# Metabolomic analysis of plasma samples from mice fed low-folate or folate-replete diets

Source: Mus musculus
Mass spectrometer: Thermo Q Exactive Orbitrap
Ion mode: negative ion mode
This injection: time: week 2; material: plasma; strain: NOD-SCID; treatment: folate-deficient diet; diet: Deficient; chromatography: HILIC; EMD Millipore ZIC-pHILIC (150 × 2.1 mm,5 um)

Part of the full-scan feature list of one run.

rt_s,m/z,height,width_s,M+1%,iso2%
740,352.834,1.4e5,13,-,-
740,338.855,1.3e5,12,-,-
740,254.904,9.3e4,11,-,-
740,238.880,8.5e4,13,-,-
740,217.909,8.2e4,12,-,-
740,434.827,7.2e4,12,-,-
740,280.891,6.2e4,8,-,-
740,458.804,5.1e4,11,-,-
740,178.913,4.7e4,6,-,-
740,198.928,4.4e4,7,-,-
740,259.840,3.7e4,9,-,-
741,195.927,4.7e5,9,-,-
741,254.895,3.7e5,7,-,-
741,330.843,2.7e5,11,-,-
741,125.900,2.2e5,6,-,-
741,105.936,1.9e5,210,-,-
741,176.934,1.2e5,11,-,-
741,276.877,1.1e5,9,-,-
741,292.895,1.1e5,8,-,-
741,136.940,9.4e4,18,-,-
741,294.887,9.3e4,15,-,-
741,396.826,8.7e4,7,-,-
741,472.783,8.5e4,12,-,-
741,198.919,6.9e4,9,-,-
741,576.759,5.7e4,12,-,-
741,185.893,5.0e4,6,-,-
741,554.765,4.5e4,9,-,-
741,144.111,4.0e4,100,-,-
742,232.884,2.3e5,13,-,-
742,450.790,1.2e5,11,-,-
742,218.914,7.3e4,12,-,-
742,237.884,4.9e4,7,-,-
742,256.891,4.1e4,8,-,-
744,314.865,4.6e5,11,13,23
744,138.971,2.9e5,12,-,-
744,96.957,2.5e5,11,-,-
744,96.963,1.9e5,11,-,-
744,314.877,1.8e5,11,-,-
744,434.814,1.6e5,13,25,32
744,406.016,1.4e5,14,-,-
744,196.867,1.2e5,176,-,-
744,330.852,4.9e4,13,-,-
744,414.821,4.8e4,7,-,-
744,570.741,4.7e4,11,-,-
744,96.987,4.5e4,12,-,-
745,190.948,5.3e4,7,-,-
745,336.848,4.2e4,13,-,-
746,288.988,4.1e5,7,-,-
746,295.996,1.4e5,8,-,-
746,296.974,1.1e5,8,-,-
746,408.924,8.3e4,7,-,-
746,102.056,6.0e4,16,-,-
746,169.124,4.3e4,40,-,-
747,125.900,1.9e5,6,-,-
747,238.892,9.5e4,9,-,-
747,312.933,8.5e4,8,-,-
747,206.946,6.1e4,9,-,-
747,120.938,4.2e4,21,-,-
748,191.008,2.0e5,14,-,-
748,191.092,1.1e5,12,-,-
748,430.919,9.1e4,6,-,-
748,310.957,8.3e4,8,-,-
748,250.987,6.1e4,9,-,-
748,214.987,5.7e4,14,-,-
748,406.993,3.9e4,6,-,-
748,239.060,3.8e4,42,-,-
749,212.990,4.4e5,12,-,-
749,450.949,3.7e5,6,18,-
749,310.970,3.2e5,9,-,-
749,217.017,1.7e5,11,-,-
749,332.951,1.2e5,9,-,-
749,432.938,9.1e4,8,-,-
749,158.935,8.8e4,14,-,-
749,332.939,7.1e4,9,-,-
749,216.020,5.1e4,7,-,-
749,170.119,5.0e4,43,-,-
749,279.953,4.2e4,7,-,-
751,231.000,2.7e5,14,17,21
751,189.125,2.5e5,16,-,-
751,126.989,1.8e5,13,-,-
751,96.978,1.5e5,426,-,-
751,405.017,8.7e4,8,-,-
751,246.978,5.9e4,11,-,-
751,169.000,5.3e4,9,-,-
751,128.986,3.9e4,7,-,-
751,866.561,3.8e4,15,-,-
752,147.030,3.1e5,20,10,-
752,213.002,2.4e5,11,-,-
752,405.030,1.5e5,7,-,-
752,252.982,1.0e5,14,-,-
752,310.979,6.3e4,9,-,-
752,124.041,5.0e4,15,-,-
752,130.999,4.4e4,18,-,-
752,228.976,4.3e4,8,-,-
752,354.933,4.1e4,13,-,-
753,125.900,2.5e5,44,-,-
753,234.984,1.5e5,13,-,-
753,216.919,7.0e4,16,-,-
753,191.004,6.9e4,19,-,-
753,332.961,6.7e4,11,-,-
